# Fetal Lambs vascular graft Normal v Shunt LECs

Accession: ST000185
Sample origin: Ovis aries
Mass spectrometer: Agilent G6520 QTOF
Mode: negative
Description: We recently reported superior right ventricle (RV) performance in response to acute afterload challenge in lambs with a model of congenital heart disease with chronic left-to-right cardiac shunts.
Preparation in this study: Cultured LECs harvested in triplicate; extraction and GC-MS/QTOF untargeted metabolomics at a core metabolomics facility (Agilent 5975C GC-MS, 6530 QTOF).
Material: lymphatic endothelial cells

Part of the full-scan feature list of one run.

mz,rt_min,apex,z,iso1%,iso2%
706.992,12.70,1.5e3,-,-,-
803.815,12.72,3.5e3,-,-,-
373.049,12.72,2.7e3,-,-,-
478.999,12.72,2.1e3,-,-,-
602.339,12.72,2.0e3,-,-,-
143.107,12.72,1.8e3,-,-,-
598.952,12.72,1.7e3,-,-,-
675.323,12.72,1.4e3,-,-,-
843.813,12.72,1.4e3,-,-,-
1015.742,12.74,3.8e3,-,-,-
443.393,12.74,2.9e3,-,-,-
737.847,12.74,2.3e3,-,-,-
549.358,12.74,2.2e3,-,-,-
410.408,12.74,2.1e3,-,-,-
304.038,12.74,1.7e3,-,-,-
622.337,12.74,1.6e3,-,-,-
655.325,12.74,1.5e3,-,-,-
390.413,12.74,1.5e3,-,-,-
690.943,12.74,1.4e3,-,-,-
222.034,12.75,3.1e3,-,-,-
116.071,12.75,2.9e3,-,-,-
281.059,12.75,2.6e3,-,-,-
569.355,12.75,2.3e3,-,-,-
761.288,12.75,1.5e3,-,-,-
281.108,12.75,1.4e3,-,-,-
328.000,12.77,3.1e3,-,-,-
433.963,12.77,2.6e3,-,-,-
711.861,12.77,1.5e3,-,-,-
516.857,12.77,1.4e3,-,-,-
288.006,12.79,3.8e3,-,-,-
264.046,12.79,3.6e3,-,-,-
539.926,12.79,2.5e3,-,-,-
248.978,12.80,3.8e3,-,-,-
499.935,12.80,3.6e3,-,-,-
393.970,12.80,3.4e3,-,-,-
923.793,12.80,3.4e3,1,22,-
605.899,12.80,2.7e3,-,-,-
1029.755,12.80,2.1e3,-,-,-
300.982,12.80,1.9e3,-,-,-
526.898,12.80,1.8e3,-,-,-
